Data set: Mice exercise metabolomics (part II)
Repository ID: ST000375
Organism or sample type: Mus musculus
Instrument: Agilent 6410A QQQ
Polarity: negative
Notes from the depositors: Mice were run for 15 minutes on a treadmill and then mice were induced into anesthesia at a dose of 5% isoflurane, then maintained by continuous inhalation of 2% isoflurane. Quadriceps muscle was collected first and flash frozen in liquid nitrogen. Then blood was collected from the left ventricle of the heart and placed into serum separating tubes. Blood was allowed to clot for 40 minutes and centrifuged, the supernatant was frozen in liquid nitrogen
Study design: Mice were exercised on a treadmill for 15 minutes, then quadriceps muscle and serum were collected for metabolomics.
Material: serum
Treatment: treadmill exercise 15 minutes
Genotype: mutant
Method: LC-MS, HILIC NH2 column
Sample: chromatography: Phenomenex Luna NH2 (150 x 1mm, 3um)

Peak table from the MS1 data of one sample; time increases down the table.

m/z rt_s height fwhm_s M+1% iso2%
97.029 273 1.3e3 62 - -
1150.058 273 1.2e3 34 - -
321.046 274 2.4e3 11 - -
1085.522 274 1.2e3 32 - -
223.171 274 1.2e3 15 - -
1083.524 275 2.6e3 37 - -
172.957 275 9.2e2 13 - -
297.110 276 3.5e3 50 - -
146.002 276 1.0e3 40 - -
692.314 277 2.0e3 44 - -
355.067 278 1.0e3 62 - -
898.319 279 1.6e3 45 - -
168.036 280 3.7e3 51 - -
295.228 281 1.7e3 28 - -
436.169 281 8.5e2 9 - -
1084.023 281 8.3e2 41 201 -
559.249 282 2.6e3 39 - -
561.246 282 1.1e3 41 - -
1149.056 282 9.9e2 29 98 -
1150.556 282 9.1e2 29 - -
125.019 283 1.6e3 40 - -
167.041 283 1.0e3 4 - -
132.068 285 1.5e3 43 - -
228.082 285 1.4e3 39 - -
428.177 286 9.1e2 20 - -
188.988 288 2.4e3 12 - -
300.096 288 9.1e2 34 - -
225.085 288 8.3e2 7 - -
357.062 289 8.7e2 14 - -
342.135 290 2.3e3 80 - -
213.015 290 1.6e3 12 - -
364.230 290 1.2e3 28 - -
180.062 290 8.7e2 8 - -
888.565 291 1.0e3 21 - -
244.138 295 1.3e3 23 - -
271.227 295 1.2e3 16 - -
343.130 296 1.1e3 29 - -
458.213 298 1.8e3 33 - -
292.170 298 1.7e3 36 - -
473.183 298 1.5e3 53 - -
